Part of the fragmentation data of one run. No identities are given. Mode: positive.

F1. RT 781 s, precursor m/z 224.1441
#mass/charge	int
88.025	7
91.055	48
92.060	16
93.070	45
93.084	11
96.052	7
103.055	25
119.010	7
119.050	27
120.058	19
121.064	27
121.080	16
122.074	8
132.956	15
132.964	36
133.958	9
133.972	23
135.962	7
140.951	17
149.984	8
155.979	10
157.983	9
161.858	7
161.968	16
163.074	23
163.954	12
165.055	100
166.075	8
171.015	9
178.055	9
179.980	7
182.912	7
184.984	13
187.968	12
198.983	7
222.113	8

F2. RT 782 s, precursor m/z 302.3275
#mass/charge	int
89.083	16
91.055	100
95.080	11
113.063	33
118.972	11
120.982	16
154.986	12
162.976	11
168.999	11
187.934	11
192.104	11
193.055	15
193.962	12
210.984	11
212.221	29
212.240	27
215.030	12
220.896	12
221.885	12
221.908	11
224.910	11
231.962	12
234.921	22
243.907	12
249.914	22
251.910	16
252.913	12
255.907	11
256.882	12
256.904	13
269.917	13
279.906	40
281.897	14
284.301	59
285.868	14
296.923	12

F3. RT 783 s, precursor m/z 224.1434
#mass/charge	int
77.037	9
79.054	7
80.059	8
91.053	31
92.059	20
93.069	35
93.082	14
101.963	7
102.050	7
103.056	12
105.044	7
116.993	9
117.977	7
119.047	19
121.064	41
121.080	9
121.983	11
122.069	7
132.968	19
135.969	7
136.084	8
146.983	8
148.969	28
149.022	14
153.964	7
155.973	11
161.970	12
165.054	100
166.057	41
177.957	14
179.982	8
194.084	8
199.982	8
200.974	19
204.007	8
222.031	7

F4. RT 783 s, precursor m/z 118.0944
#mass/charge	int
72.940	100
78.011	23
88.048	93
102.055	83
104.956	70
115.969	73

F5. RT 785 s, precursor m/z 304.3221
#mass/charge	int
91.054	100
92.059	20
96.941	11
113.059	21
118.092	11
155.089	13
173.985	11
181.066	12
183.117	11
212.238	47
214.882	14
215.911	11
217.010	13
218.887	18
220.884	22
222.917	11
244.977	10
248.875	20
249.874	11
257.914	10
258.975	11
259.899	10
261.895	11
261.981	11
263.937	13
279.902	11
281.893	17
283.878	13
284.292	22
286.077	11
287.096	12
297.884	14
299.912	10
302.273	13
302.313	12
304.319	37

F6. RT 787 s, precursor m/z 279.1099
#mass/charge	int
95.049	21
99.044	15
130.083	17
134.002	17
134.973	18
147.965	16
149.025	100
149.034	30
151.059	16
154.084	30
168.968	16
171.032	25
172.046	15
173.049	24
174.019	18
176.984	54
177.983	27
177.992	30
178.940	15
183.036	20
186.950	34
197.905	18
201.049	38
203.001	32
211.872	16
215.888	15
219.057	50
219.078	32
220.029	18
234.963	16
238.021	15
238.035	16
245.185	17
253.887	25
257.241	17
269.998	16

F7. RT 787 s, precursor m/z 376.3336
#mass/charge	int
84.047	20
118.052	92
119.034	20
123.077	21
142.980	19
158.079	23
171.949	20
173.136	20
182.116	23
194.959	19
200.108	22
225.885	20
229.036	26
229.068	20
230.886	26
236.879	56
243.916	23
247.006	24
251.200	22
255.821	23
273.918	31
281.987	40
286.918	47
295.872	21
307.238	23
308.802	22
309.898	24
310.848	28
322.811	22
334.055	23
340.285	63
341.291	29
346.875	20
348.865	30
358.300	100
376.336	60

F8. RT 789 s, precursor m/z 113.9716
#mass/charge	int
86.060	53
98.011	69
108.008	76
108.958	62
109.009	100

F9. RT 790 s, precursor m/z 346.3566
#mass/charge	int
79.052	4
121.101	5
151.959	4
157.081	7
165.039	4
190.085	4
202.172	4
206.917	4
217.091	4
237.901	4
251.906	6
256.885	4
268.330	5
275.278	7
280.291	6
280.303	9
280.920	5
281.303	15
282.894	5
291.893	4
292.300	15
293.303	5
295.909	4
298.311	12
307.182	4
310.253	7
310.311	100
310.349	7
311.314	24
313.026	5
313.053	4
315.950	4
328.322	71
328.370	6
329.321	26
341.822	5

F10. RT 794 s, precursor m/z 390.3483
#mass/charge	int
121.102	57
127.039	53
149.024	47
149.054	48
163.965	47
164.122	48
193.130	52
194.043	50
200.934	50
208.021	53
209.898	50
220.906	58
228.897	53
261.070	52
262.891	48
266.899	82
268.962	53
279.285	55
283.909	78
292.095	68
298.902	52
304.868	50
308.810	100
319.153	50
323.089	62
324.865	78
327.861	77
328.874	48
331.890	48
347.198	68
348.911	53
363.232	52
364.985	50
365.897	65
369.017	50
369.762	57

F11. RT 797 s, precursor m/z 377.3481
#mass/charge	int
119.044	63
120.080	52
127.028	69
133.084	63
142.075	52
152.148	63
157.099	52
159.116	56
159.140	52
191.179	100
192.921	54
196.102	61
203.103	52
214.931	57
217.886	57
219.874	63
223.086	54
224.984	57
233.024	52
235.870	70
247.039	54
266.928	94
277.214	59
288.857	54
293.100	52
293.310	57
303.917	69
312.945	54
327.914	52
334.836	52
335.966	52
338.859	56
347.180	59
353.836	87
354.178	59
354.829	56

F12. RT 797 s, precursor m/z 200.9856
#mass/charge	int
84.960	91
89.965	39
91.965	22
96.938	23
102.949	64
102.972	31
114.957	25
116.061	24
116.934	31
116.972	56
117.944	25
119.946	23
131.976	31
132.969	22
132.978	28
132.987	22
132.996	23
133.974	100
148.966	78
150.959	23
150.982	25
150.993	37
151.983	42
155.973	38
159.944	25
160.995	25
161.007	24
166.991	27
171.015	35
176.980	25
177.971	23
179.025	42
179.041	28
182.116	29
187.963	26
197.993	23
